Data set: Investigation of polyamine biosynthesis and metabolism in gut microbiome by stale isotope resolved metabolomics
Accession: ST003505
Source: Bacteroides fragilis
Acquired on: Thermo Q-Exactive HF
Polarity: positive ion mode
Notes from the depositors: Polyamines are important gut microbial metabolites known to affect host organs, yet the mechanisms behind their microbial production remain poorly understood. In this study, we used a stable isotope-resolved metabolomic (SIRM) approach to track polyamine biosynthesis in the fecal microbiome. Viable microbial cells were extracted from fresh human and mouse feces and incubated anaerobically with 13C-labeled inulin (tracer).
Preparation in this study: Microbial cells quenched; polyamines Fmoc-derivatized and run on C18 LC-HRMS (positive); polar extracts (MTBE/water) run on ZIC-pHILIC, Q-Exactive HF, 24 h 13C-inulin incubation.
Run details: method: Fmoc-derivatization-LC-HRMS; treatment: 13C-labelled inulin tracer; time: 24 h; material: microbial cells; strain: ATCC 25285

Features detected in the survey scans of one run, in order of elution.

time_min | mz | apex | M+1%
1.12 | 248.2222 | 1.8e6 | -
1.12 | 256.1158 | 1.6e6 | -
1.12 | 91.0548 | 1.6e6 | -
1.12 | 251.1375 | 1.6e6 | -
1.12 | 302.1504 | 1.4e6 | -
1.12 | 285.1348 | 1.3e6 | -
1.12 | 303.1990 | 1.2e6 | -
1.12 | 298.0265 | 1.2e6 | -
1.12 | 168.0632 | 1.2e6 | -
1.12 | 364.1867 | 1.1e6 | -
1.12 | 372.2203 | 1.1e6 | -
1.12 | 256.8506 | 1.1e6 | -
1.12 | 545.0114 | 1.0e6 | -
1.12 | 404.0866 | 8.9e5 | -
1.12 | 421.2050 | 8.8e5 | -
1.12 | 319.3995 | 8.5e5 | -
1.12 | 180.0884 | 8.4e5 | -
1.12 | 421.2412 | 8.0e5 | -
1.12 | 400.1273 | 8.0e5 | -
1.13 | 437.2361 | 4.5e6 | 20
1.13 | 313.5984 | 3.1e6 | -
1.13 | 139.0867 | 2.8e6 | -
1.13 | 231.1706 | 2.2e6 | -
1.13 | 118.0655 | 2.2e6 | -
1.13 | 212.1031 | 1.8e6 | -
1.13 | 342.8752 | 1.8e6 | 61
1.13 | 309.1820 | 1.5e6 | 43
1.13 | 477.2711 | 1.5e6 | 38
1.13 | 265.0977 | 1.5e6 | -
1.13 | 391.4948 | 1.5e6 | -
1.13 | 107.0496 | 1.3e6 | -
1.13 | 308.6960 | 1.1e6 | -
1.13 | 159.0919 | 9.3e5 | -
1.13 | 429.2357 | 9.2e5 | -
1.13 | 213.1235 | 9.0e5 | -
1.13 | 287.0982 | 8.5e5 | -
1.13 | 195.0766 | 8.2e5 | -
1.13 | 263.9353 | 7.9e5 | -
1.13 | 288.1491 | 7.9e5 | -
1.13 | 342.2056 | 7.8e5 | -
1.13 | 315.0953 | 7.8e5 | -
1.14 | 143.0817 | 2.9e6 | -
1.14 | 379.1485 | 2.7e6 | -
1.14 | 217.1049 | 2.1e6 | -
1.14 | 376.2234 | 1.7e6 | -
1.14 | 130.1592 | 1.6e6 | -
1.14 | 280.1859 | 1.3e6 | 62
1.14 | 356.7106 | 1.3e6 | -
1.14 | 281.1859 | 1.3e6 | -
1.14 | 179.1545 | 9.8e5 | -
1.14 | 262.8394 | 9.4e5 | -
1.14 | 172.1163 | 8.1e5 | -
1.14 | 262.0977 | 7.8e5 | -
1.15 | 262.1188 | 3.2e6 | -
1.15 | 116.0710 | 1.9e6 | -
1.15 | 87.0447 | 1.7e6 | -
1.15 | 321.1312 | 1.4e6 | -
1.15 | 378.2025 | 1.3e6 | -
1.15 | 377.1786 | 9.9e5 | -
1.15 | 227.1028 | 9.9e5 | -
1.15 | 300.8498 | 9.7e5 | -
1.15 | 579.0896 | 8.2e5 | -
1.15 | 247.1114 | 8.1e5 | -
1.15 | 220.1465 | 7.8e5 | -
1.15 | 231.0743 | 7.7e5 | -
1.15 | 392.0283 | 3.0e6 | -
1.15 | 460.0158 | 2.5e6 | -
1.15 | 231.1130 | 1.8e6 | -
1.15 | 290.9911 | 1.8e6 | -
1.15 | 278.1859 | 1.6e6 | -
1.15 | 125.0712 | 1.3e6 | -
1.15 | 144.0809 | 1.2e6 | -
1.15 | 183.1130 | 1.2e6 | -
1.15 | 242.1501 | 9.5e5 | -
1.15 | 441.7884 | 9.0e5 | -
1.15 | 381.2207 | 8.9e5 | -
1.15 | 326.2077 | 8.5e5 | -
1.16 | 171.1130 | 8.2e6 | -
1.16 | 199.1079 | 6.5e6 | 10
1.16 | 86.0607 | 5.2e6 | -
1.16 | 185.0923 | 3.5e6 | -
1.16 | 99.0446 | 1.7e6 | -
1.16 | 167.0816 | 1.2e6 | -
1.16 | 284.1858 | 1.1e6 | -
1.16 | 323.0069 | 9.6e5 | -
1.16 | 153.1024 | 9.5e5 | -
1.16 | 104.0581 | 8.1e5 | -
1.16 | 304.8718 | 8.1e5 | -
1.17 | 113.0349 | 4.7e6 | -
1.17 | 201.1235 | 3.4e6 | -
1.17 | 195.1132 | 2.6e6 | -
1.17 | 157.0974 | 2.2e6 | -
1.17 | 127.0504 | 1.4e6 | -
1.17 | 252.0068 | 1.0e6 | -
1.17 | 225.1236 | 1.0e6 | -
1.17 | 114.0917 | 9.6e5 | -
1.17 | 666.0462 | 9.4e5 | -
1.18 | 261.1236 | 8.0e6 | -
1.18 | 228.1345 | 1.6e6 | -
1.19 | 427.9992 | 1.0e6 | -
